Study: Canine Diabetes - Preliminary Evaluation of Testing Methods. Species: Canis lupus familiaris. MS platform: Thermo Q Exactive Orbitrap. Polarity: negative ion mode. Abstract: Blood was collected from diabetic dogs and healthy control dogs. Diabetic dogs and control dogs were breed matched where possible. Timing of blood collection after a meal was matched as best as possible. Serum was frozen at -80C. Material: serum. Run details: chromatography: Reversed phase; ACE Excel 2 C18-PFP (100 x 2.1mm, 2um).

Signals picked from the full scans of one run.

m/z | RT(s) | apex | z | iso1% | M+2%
351.110 | 52 | 1.0e5 | - | - | -
247.027 | 52 | 9.3e4 | - | - | -
413.141 | 53 | 1.3e5 | 1 | 29 | -
232.975 | 53 | 1.1e5 | - | - | -
263.058 | 53 | 1.6e5 | - | - | -
216.992 | 53 | 9.5e4 | - | - | -
276.066 | 53 | 1.7e5 | 1 | 32 | -
237.015 | 53 | 1.7e5 | - | - | -
133.992 | 53 | 1.5e5 | - | - | -
311.008 | 53 | 1.1e5 | - | - | -
367.107 | 53 | 3.3e5 | 1 | 17 | -
246.019 | 53 | 1.6e5 | - | - | -
247.043 | 53 | 1.5e5 | - | - | -
177.004 | 53 | 1.2e5 | - | - | -
167.997 | 53 | 1.1e5 | - | - | -
359.120 | 53 | 9.8e4 | - | - | -
291.033 | 53 | 2.8e5 | 1 | 10 | -
276.041 | 53 | 9.1e4 | - | - | -
150.023 | 54 | 2.1e5 | - | - | -
190.018 | 54 | 1.3e5 | - | - | -
198.050 | 54 | 6.2e5 | 1 | 6 | -
166.039 | 54 | 6.2e5 | 1 | 4 | 32
181.061 | 54 | 5.9e5 | 1 | 9 | -
188.021 | 54 | 3.8e5 | - | - | -
133.081 | 54 | 2.6e5 | - | - | -
134.028 | 54 | 2.5e5 | - | - | -
118.942 | 54 | 2.0e5 | - | - | -
242.039 | 54 | 2.0e5 | - | - | -
186.955 | 54 | 1.8e5 | - | - | -
220.057 | 54 | 1.4e5 | - | - | -
260.020 | 54 | 1.4e5 | - | - | -
297.108 | 54 | 1.3e5 | - | - | -
261.131 | 54 | 1.2e5 | - | - | -
283.113 | 54 | 1.1e5 | - | - | -
203.104 | 54 | 1.2e5 | - | - | -
337.095 | 54 | 2.6e5 | 1 | 14 | -
88.965 | 54 | 1.8e5 | - | - | -
364.100 | 54 | 1.4e5 | - | - | -
202.941 | 54 | 1.4e5 | - | - | -
310.053 | 54 | 1.2e5 | - | - | -
